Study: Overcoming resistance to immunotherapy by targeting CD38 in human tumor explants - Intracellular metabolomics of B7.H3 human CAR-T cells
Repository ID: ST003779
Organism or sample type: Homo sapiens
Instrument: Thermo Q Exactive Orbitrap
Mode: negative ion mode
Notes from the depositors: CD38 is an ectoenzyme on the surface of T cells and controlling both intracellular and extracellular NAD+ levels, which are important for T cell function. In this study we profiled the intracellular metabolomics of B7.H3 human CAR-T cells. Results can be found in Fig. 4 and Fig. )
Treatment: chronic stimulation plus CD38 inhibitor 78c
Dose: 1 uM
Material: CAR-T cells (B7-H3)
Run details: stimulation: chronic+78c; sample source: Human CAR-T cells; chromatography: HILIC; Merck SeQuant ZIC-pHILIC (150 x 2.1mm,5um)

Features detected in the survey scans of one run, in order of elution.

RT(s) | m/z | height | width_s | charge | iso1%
270 | 135.020 | 2.8e5 | 8 | - | -
270 | 169.052 | 2.7e5 | 9 | - | -
270 | 226.073 | 2.6e5 | 13 | - | -
270 | 219.088 | 2.5e5 | 14 | - | -
270 | 259.094 | 2.5e5 | 5 | - | -
270 | 267.099 | 2.3e5 | 8 | - | -
270 | 143.036 | 2.2e5 | 6 | - | -
270 | 82.030 | 1.9e5 | 117 | - | -
270 | 147.056 | 1.9e5 | 9 | - | -
270 | 296.088 | 1.9e5 | 23 | - | -
270 | 189.041 | 1.8e5 | 17 | - | -
270 | 240.099 | 1.7e5 | 9 | - | -
271 | 142.014 | 2.5e5 | 10 | - | -
271 | 115.999 | 1.8e5 | 20 | - | -
272 | 211.024 | 8.1e5 | 12 | 1 | 11
272 | 243.014 | 2.2e5 | 13 | - | -
273 | 185.012 | 2.3e5 | 19 | - | -
276 | 157.014 | 3.0e5 | 46 | - | -
276 | 86.025 | 2.6e5 | 60 | - | -
276 | 404.047 | 2.3e5 | 15 | - | -
277 | 132.056 | 1.4e6 | 7 | - | -
277 | 145.052 | 1.4e6 | 6 | - | -
277 | 189.004 | 1.2e6 | 22 | 1 | 8
277 | 115.070 | 1.2e6 | 15 | - | -
277 | 121.052 | 1.1e6 | 7 | - | -
277 | 148.051 | 1.0e6 | 6 | - | -
277 | 163.062 | 9.9e5 | 6 | - | -
277 | 145.014 | 9.0e5 | 23 | - | -
277 | 136.051 | 7.7e5 | 6 | - | -
277 | 171.067 | 6.2e5 | 8 | - | -
277 | 157.052 | 6.0e5 | 8 | - | -
277 | 118.041 | 4.8e5 | 8 | - | -
277 | 125.024 | 4.3e5 | 35 | - | -
277 | 112.051 | 3.5e5 | 17 | - | -
277 | 219.051 | 2.8e5 | 32 | - | -
277 | 228.023 | 2.4e5 | 24 | - | -
277 | 390.018 | 2.2e5 | 26 | - | -
277 | 218.067 | 2.0e5 | 14 | - | -
278 | 269.030 | 9.8e5 | 26 | 1 | 13
278 | 313.037 | 2.9e5 | 28 | - | -
278 | 520.093 | 1.8e5 | 21 | - | -
279 | 309.022 | 1.3e6 | 21 | 1 | 16
279 | 225.040 | 6.3e5 | 24 | - | -
279 | 183.029 | 4.6e5 | 28 | - | -
279 | 139.003 | 3.5e5 | 28 | - | -
279 | 185.009 | 3.4e5 | 24 | - | -
279 | 213.040 | 2.3e5 | 30 | - | -
279 | 583.074 | 1.9e5 | 15 | - | -
280 | 169.014 | 1.3e6 | 27 | 1 | 8
280 | 117.019 | 1.3e6 | 30 | - | -
280 | 89.024 | 1.0e6 | 32 | - | -
280 | 391.014 | 8.4e5 | 24 | 1 | 17
280 | 575.089 | 7.0e5 | 17 | 1 | 30
280 | 315.035 | 5.9e5 | 26 | - | -
280 | 303.035 | 5.6e5 | 20 | 1 | 17
280 | 319.030 | 5.2e5 | 22 | 1 | 17
280 | 135.030 | 4.8e5 | 24 | - | -
280 | 433.062 | 4.2e5 | 21 | 1 | 19
280 | 174.017 | 3.6e5 | 21 | - | -
280 | 112.971 | 3.3e5 | 13 | - | -
280 | 468.991 | 3.2e5 | 28 | - | -
280 | 187.025 | 3.0e5 | 28 | - | -
280 | 328.980 | 2.8e5 | 20 | - | -
280 | 155.002 | 2.1e5 | 15 | - | -
280 | 347.042 | 2.0e5 | 19 | - | -
280 | 303.053 | 2.0e5 | 15 | - | -
280 | 166.998 | 1.7e5 | 28 | - | -
282 | 210.040 | 9.1e5 | 19 | 1 | 11
282 | 443.063 | 6.8e5 | 15 | 1 | 20
282 | 166.051 | 2.9e5 | 21 | - | -
282 | 170.997 | 2.7e5 | 220 | - | -
283 | 85.029 | 1.1e6 | 21 | - | -
284 | 122.036 | 1.4e6 | 5 | - | -
284 | 157.052 | 1.3e6 | 5 | - | -
284 | 136.051 | 1.3e6 | 5 | - | -
284 | 134.036 | 1.3e6 | 5 | - | -
284 | 118.041 | 1.0e6 | 5 | - | -
284 | 133.052 | 1.0e6 | 5 | - | -
284 | 175.062 | 1.0e6 | 5 | - | -
284 | 159.067 | 9.5e5 | 7 | - | -
284 | 221.066 | 9.2e5 | 37 | - | -
284 | 130.041 | 8.4e5 | 5 | - | -
284 | 120.056 | 8.1e5 | 5 | - | -
284 | 186.078 | 7.5e5 | 6 | - | -
284 | 147.067 | 7.4e5 | 5 | - | -
284 | 202.073 | 7.2e5 | 5 | - | -
284 | 150.067 | 6.8e5 | 6 | - | -
284 | 162.067 | 6.7e5 | 6 | - | -
284 | 108.020 | 6.4e5 | 5 | - | -
284 | 119.025 | 5.8e5 | 5 | - | -
284 | 161.047 | 5.6e5 | 8 | - | -
284 | 172.063 | 5.5e5 | 10 | - | -
284 | 187.062 | 5.4e5 | 5 | - | -
284 | 198.078 | 5.4e5 | 5 | - | -
284 | 216.089 | 5.2e5 | 8 | - | -
284 | 125.035 | 5.0e5 | 5 | - | -
284 | 213.088 | 4.9e5 | 13 | - | -
284 | 149.046 | 4.8e5 | 5 | - | -
284 | 331.047 | 4.5e5 | 13 | - | -
284 | 214.073 | 4.5e5 | 5 | - | -
284 | 152.046 | 4.5e5 | 10 | - | -
284 | 153.030 | 4.4e5 | 37 | - | -
284 | 160.051 | 4.4e5 | 5 | - | -
284 | 201.078 | 4.3e5 | 7 | - | -
284 | 138.067 | 4.3e5 | 6 | - | -
284 | 105.046 | 4.3e5 | 5 | - | -
284 | 92.025 | 3.8e5 | 5 | - | -
284 | 166.062 | 3.5e5 | 17 | - | -
284 | 194.939 | 3.2e5 | 8 | - | -
284 | 241.083 | 3.1e5 | 6 | - | -
284 | 158.036 | 3.1e5 | 5 | - | -
284 | 113.035 | 3.0e5 | 5 | - | -
284 | 174.954 | 2.1e5 | 10 | - | -
284 | 133.014 | 1.9e5 | 55 | - | -
285 | 153.019 | 4.6e5 | 35 | - | -
285 | 161.009 | 3.9e5 | 31 | - | -
285 | 240.051 | 3.2e5 | 29 | - | -
285 | 321.046 | 2.6e5 | 23 | - | -
286 | 221.030 | 8.4e5 | 31 | - | -
286 | 337.067 | 4.9e5 | 36 | - | -
287 | 141.019 | 4.3e5 | 48 | - | -
287 | 442.079 | 3.1e5 | 29 | - | -
289 | 303.062 | 2.4e5 | 26 | 1 | 34
290 | 529.094 | 4.7e5 | 23 | - | -
291 | 350.036 | 4.5e5 | 31 | - | -
291 | 479.069 | 2.2e5 | 29 | - | -
291 | 215.019 | 1.7e5 | 37 | - | -
292 | 171.030 | 6.9e5 | 42 | - | -
292 | 345.063 | 4.0e5 | 81 | - | -
293 | 132.056 | 1.2e6 | 5 | - | -
293 | 121.052 | 6.7e5 | 5 | - | -
293 | 199.024 | 6.0e5 | 96 | - | -
293 | 171.067 | 5.2e5 | 5 | - | -
293 | 409.025 | 3.7e5 | 31 | - | -
293 | 271.045 | 1.7e5 | 68 | - | -
294 | 156.075 | 6.1e5 | 14 | - | -
294 | 405.057 | 2.2e5 | 29 | - | -
296 | 254.078 | 4.9e5 | 38 | - | -
296 | 273.072 | 3.9e5 | 77 | - | -
296 | 277.056 | 3.0e5 | 48 | - | -
297 | 156.030 | 2.4e5 | 37 | - | -
297 | 242.030 | 2.4e5 | 42 | - | -
298 | 207.044 | 3.3e5 | 43 | - | -
299 | 166.018 | 2.7e5 | 30 | - | -
300 | 258.061 | 8.8e5 | 36 | 1 | 14
300 | 173.009 | 7.9e5 | 29 | 1 | 9
300 | 132.056 | 6.4e5 | 5 | - | -
300 | 197.009 | 4.5e5 | 30 | - | -
300 | 293.051 | 3.2e5 | 45 | - | -
300 | 130.051 | 2.0e5 | 44 | - | -
300 | 127.040 | 1.8e5 | 24 | - | -
302 | 330.063 | 1.8e5 | 38 | - | -
304 | 371.002 | 7.4e5 | 14 | - | -
304 | 185.093 | 4.3e5 | 15 | - | -
304 | 317.051 | 3.5e5 | 31 | - | -
304 | 372.999 | 2.5e5 | 13 | - | -
305 | 281.077 | 2.2e5 | 44 | - | -
308 | 82.954 | 7.2e5 | 16 | - | -
308 | 84.951 | 2.1e5 | 16 | - | -
312 | 241.035 | 4.4e5 | 50 | - | -
312 | 301.084 | 4.1e5 | 34 | 1 | 15
312 | 289.104 | 3.3e5 | 17 | - | -
312 | 147.049 | 2.0e5 | 58 | - | -
313 | 100.040 | 4.7e5 | 22 | - | -
313 | 135.031 | 2.5e5 | 14 | - | -
314 | 98.025 | 1.1e6 | 60 | - | -
314 | 153.067 | 9.5e5 | 22 | - | -
314 | 117.036 | 5.7e5 | 15 | - | -
314 | 197.056 | 2.5e5 | 42 | - | -
315 | 327.996 | 4.7e5 | 57 | - | -
315 | 250.019 | 2.5e5 | 58 | - | -
315 | 370.869 | 2.5e5 | 13 | - | -
315 | 284.017 | 1.7e5 | 13 | - | -
316 | 232.924 | 8.9e5 | 8 | - | -
316 | 245.077 | 2.5e5 | 19 | - | -
318 | 247.045 | 6.4e5 | 51 | - | -
318 | 84.045 | 4.5e5 | 56 | - | -
318 | 365.062 | 4.2e5 | 42 | 1 | 26
318 | 88.040 | 3.3e5 | 56 | - | -
319 | 225.051 | 8.9e5 | 38 | 1 | 12
319 | 260.049 | 3.7e5 | 38 | - | -
319 | 182.046 | 3.4e5 | 30 | - | -
319 | 140.035 | 2.5e5 | 46 | - | -
319 | 244.026 | 1.8e5 | 56 | - | -
319 | 263.051 | 1.7e5 | 16 | - | -
320 | 327.046 | 2.7e5 | 33 | - | -
320 | 74.025 | 1.8e5 | 83 | - | -
320 | 454.139 | 1.7e5 | 34 | - | -
321 | 371.062 | 1.8e5 | 57 | - | -
321 | 200.094 | 1.7e5 | 14 | - | -
322 | 360.065 | 4.4e5 | 33 | - | -
323 | 217.035 | 3.0e5 | 53 | - | -
325 | 132.056 | 7.8e5 | 8 | - | -
325 | 121.052 | 6.5e5 | 8 | - | -
325 | 163.062 | 5.6e5 | 8 | - | -
325 | 148.051 | 5.3e5 | 8 | - | -
325 | 152.035 | 2.8e5 | 19 | - | -
326 | 347.042 | 8.5e5 | 13 | 1 | 13
326 | 173.026 | 5.0e5 | 14 | - | -
326 | 385.105 | 4.2e5 | 13 | 1 | 18
